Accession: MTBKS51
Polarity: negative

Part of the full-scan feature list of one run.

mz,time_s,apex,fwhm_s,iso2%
171.877,476,9.1e0,5,-
125.873,476,7.5e0,5,-
103.922,477,2.0e1,26,-
190.927,477,1.2e1,4,-
162.983,478,2.4e1,4,-
134.992,478,1.7e1,5,-
134.895,478,1.1e1,6,-
145.930,479,2.0e1,10,-
178.984,479,1.4e1,9,-
145.934,480,2.1e1,9,-
174.879,480,1.9e1,5,-
505.147,480,1.2e1,3,-
217.860,480,9.1e0,5,-
563.101,480,6.1e1,12,-
125.880,480,1.5e1,2,-
564.123,481,2.9e1,5,-
634.035,481,1.7e1,7,-
533.140,481,1.7e1,4,-
103.926,481,1.5e1,5,-
172.874,482,1.2e1,6,-
469.777,482,1.1e1,5,-
617.033,482,9.5e0,5,-
534.096,483,3.0e1,4,-
564.110,484,2.1e1,11,-
355.167,484,1.0e1,2,-
127.876,484,9.1e0,4,-
534.111,485,3.4e1,4,-
262.867,486,1.1e1,5,-
173.871,486,1.8e1,6,-
125.932,486,1.6e1,7,-
117.932,487,2.7e1,5,-
127.938,487,8.1e0,5,-
144.926,487,2.7e1,14,-
134.991,487,1.1e1,6,-
144.921,488,2.1e1,4,-
171.880,488,9.1e0,3,-
190.935,488,1.2e1,6,-
162.989,488,1.2e1,6,-
100.933,489,3.6e1,10,-
118.929,489,1.0e1,12,-
174.876,489,1.9e1,4,-
187.978,489,1.0e1,6,-
135.901,489,7.1e0,7,-
206.976,490,2.6e1,6,-
134.896,490,1.1e1,4,-
534.108,491,1.6e1,8,-
634.031,491,1.2e1,4,-
517.110,492,1.9e1,4,-
112.990,492,1.0e1,7,-
118.996,492,8.1e0,4,-
178.978,492,1.5e1,4,-
101.940,493,1.8e1,3,-
125.932,493,1.4e1,5,-
115.923,494,5.9e1,94,-
172.867,495,1.2e1,5,-
473.114,495,9.1e0,4,-
100.937,495,4.0e1,9,-
206.975,495,2.9e1,3,-
178.983,495,1.1e1,8,-
103.921,496,2.1e1,5,-
134.991,496,1.2e1,7,-
125.879,496,9.1e0,7,-
562.103,496,3.9e1,4,-
145.934,496,2.1e1,12,-
144.931,496,2.0e1,6,-
100.935,498,4.1e1,17,-
135.903,499,1.0e1,4,-
162.981,499,1.6e1,6,-
112.988,499,1.1e1,3,-
114.942,499,1.0e1,4,-
146.940,501,2.5e1,17,-
134.990,501,1.3e1,4,-
187.850,501,1.3e1,3,-
125.932,501,2.0e1,7,-
178.977,501,1.4e1,6,-
101.942,502,1.6e1,4,-
103.924,502,1.8e1,6,-
172.870,504,1.5e1,10,-
134.894,504,1.2e1,5,-
171.876,504,9.1e0,4,-
146.942,505,2.3e1,3,-
218.870,505,2.0e1,9,-
145.931,506,2.3e1,3,-
118.997,506,8.1e0,4,-
206.975,507,2.7e1,6,-
183.016,507,1.3e1,7,-
134.995,507,1.7e1,3,-
114.937,508,1.7e1,7,-
511.263,508,1.0e1,5,-
206.982,509,1.8e1,5,-
178.980,509,1.2e1,8,-
262.868,511,1.7e1,7,-
103.923,511,2.1e1,8,-
112.986,511,1.2e1,4,-
263.861,511,8.4e0,4,-
173.876,512,2.2e1,5,-
174.881,512,1.5e1,3,-
171.876,512,8.3e0,5,-
173.940,512,7.1e0,5,-
144.923,513,2.8e1,7,-
162.986,513,1.6e1,12,-
352.849,514,1.5e1,6,-
136.895,514,9.1e0,5,-
145.935,514,2.2e1,6,-
117.931,515,3.1e1,33,-
174.882,516,2.4e1,5,-
102.950,518,4.5e1,33,-
112.989,518,1.4e1,6,-
134.903,519,1.3e1,2,-
125.932,520,2.6e1,12,-
172.868,520,8.1e0,5,-
178.981,521,1.5e1,4,-
216.853,521,9.1e0,3,-
146.942,522,2.5e1,10,-
190.931,523,1.2e1,6,-
147.887,524,8.1e0,4,-
162.985,524,1.8e1,6,-
272.789,524,1.1e1,3,-
352.857,524,9.1e0,4,-
102.949,525,3.8e1,5,-
173.874,525,2.2e1,7,-
178.979,525,1.0e1,7,-
263.861,525,7.3e0,4,-
118.935,526,1.4e1,5,-
137.011,526,4.4e1,89,-
103.923,526,2.1e1,20,-
172.871,526,1.0e1,4,-
188.863,527,7.1e0,4,-
118.993,527,8.7e0,7,-
102.953,528,3.7e1,4,-
206.972,528,2.2e1,5,-
173.929,528,9.1e0,5,-
151.925,529,8.1e0,7,-
216.851,529,9.1e0,4,-
198.872,529,8.1e0,4,-
144.928,530,2.7e1,9,-
183.015,530,1.5e1,14,-
146.943,531,1.9e1,4,-
235.932,531,9.1e0,4,-
101.955,531,8.1e0,3,-
126.936,532,9.1e0,3,-
102.950,533,4.2e1,29,-
113.928,533,8.1e0,4,-
206.975,534,2.5e1,5,-
125.933,534,2.4e1,4,-
162.982,535,1.2e1,4,-
104.932,535,7.1e0,4,-
112.991,535,7.1e0,2,-
178.982,535,1.6e1,3,-
125.877,535,8.1e0,3,-
144.923,537,3.2e1,5,-
528.095,537,2.9e1,6,-
580.067,537,1.2e1,7,-
871.267,537,8.1e0,5,-
532.096,538,2.6e1,3,-
101.942,538,1.8e1,6,-
585.025,538,1.6e1,3,-
511.097,539,3.0e1,7,-
187.856,539,1.0e1,4,-
647.009,539,3.8e1,4,-
557.008,539,2.0e1,3,-
529.105,539,1.2e1,7,-
678.014,540,2.2e1,8,-
112.987,540,1.0e1,5,-
368.986,540,8.1e0,4,-
144.925,540,3.3e1,12,-
134.900,540,1.4e1,4,-
135.904,540,9.1e0,4,-
173.937,540,8.1e0,4,-
154.940,540,7.1e0,4,-
103.921,541,1.5e1,6,-
199.880,541,9.1e0,5,-
146.938,541,2.3e1,6,-
136.895,542,7.1e0,7,-
117.931,543,3.6e1,43,-
218.878,543,1.5e1,6,-
531.092,544,6.6e1,20,-
145.935,544,2.2e1,9,-
183.017,544,1.7e1,3,-
368.982,544,1.1e1,5,-
199.854,544,1.0e1,5,-
112.991,544,1.7e1,4,-
262.867,544,1.4e1,7,-
502.089,545,1.5e1,4,-
438.088,545,1.9e1,5,-
293.181,546,2.5e1,6,-
173.872,546,2.0e1,6,-
352.860,546,1.0e1,3,-
236.109,546,5.0e1,5,-
162.985,547,1.4e1,4,-
171.871,547,8.1e0,4,-
101.935,548,1.5e1,6,-
144.927,548,3.7e1,17,-
115.921,549,6.4e1,5,-
676.013,549,1.6e1,8,-
146.941,549,2.6e1,16,-
206.980,549,2.0e1,6,-
272.791,549,9.1e0,10,-
236.106,550,2.8e1,4,-
647.013,550,2.6e1,6,-
